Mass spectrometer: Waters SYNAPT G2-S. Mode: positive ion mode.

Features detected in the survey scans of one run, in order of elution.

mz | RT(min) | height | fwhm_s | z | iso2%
267.8739 | 0.30 | 2.5e2 | 20 | - | -
153.9130 | 0.38 | 3.3e2 | 16 | - | -
128.9722 | 0.51 | 3.5e2 | 12 | - | -
171.1496 | 0.71 | 1.7e3 | 20 | - | -
200.9745 | 0.85 | 1.6e3 | 22 | - | -
233.0586 | 0.85 | 4.1e2 | 25 | - | -
231.0845 | 0.91 | 1.4e3 | 12 | - | -
132.9880 | 0.91 | 1.3e3 | 20 | - | -
279.0939 | 0.91 | 1.1e3 | 52 | - | -
258.9811 | 0.91 | 1.0e3 | 23 | - | -
166.0858 | 0.91 | 1.0e3 | 28 | - | -
173.0803 | 0.91 | 7.6e2 | 23 | - | -
135.0037 | 0.99 | 1.6e3 | 15 | - | -
131.9309 | 0.99 | 1.4e3 | 20 | - | -
432.0113 | 0.99 | 1.2e3 | 23 | - | -
154.9681 | 0.99 | 9.6e2 | 20 | - | -
100.0223 | 0.99 | 8.9e2 | 15 | - | -
245.9215 | 0.99 | 6.0e2 | 16 | - | -
168.9786 | 0.99 | 4.5e2 | 20 | - | -
113.9401 | 0.99 | 4.3e2 | 20 | - | -
202.1076 | 0.99 | 4.2e2 | 16 | - | -
187.1265 | 0.99 | 4.0e2 | 20 | - | -
110.9759 | 1.04 | 2.1e3 | 15 | - | -
146.0277 | 1.04 | 2.0e3 | 20 | - | -
223.9387 | 1.04 | 1.8e3 | 16 | - | -
226.9637 | 1.04 | 1.7e3 | 12 | - | -
290.1342 | 1.04 | 1.7e3 | 16 | - | -
193.9308 | 1.04 | 1.7e3 | 25 | - | -
335.9775 | 1.04 | 1.6e3 | 16 | - | -
242.9823 | 1.04 | 1.5e3 | 25 | - | -
161.0934 | 1.04 | 1.4e3 | 23 | - | -
299.9327 | 1.04 | 1.1e3 | 16 | - | -
233.9828 | 1.04 | 1.0e3 | 20 | - | -
100.9917 | 1.04 | 9.2e2 | 20 | - | -
153.9120 | 1.04 | 8.7e2 | 33 | - | -
155.9511 | 1.04 | 7.9e2 | 25 | - | -
174.9920 | 1.04 | 7.8e2 | 12 | - | -
219.9671 | 1.04 | 7.8e2 | 15 | - | -
129.9717 | 1.04 | 7.8e2 | 33 | - | -
190.9939 | 1.04 | 7.2e2 | 20 | - | -
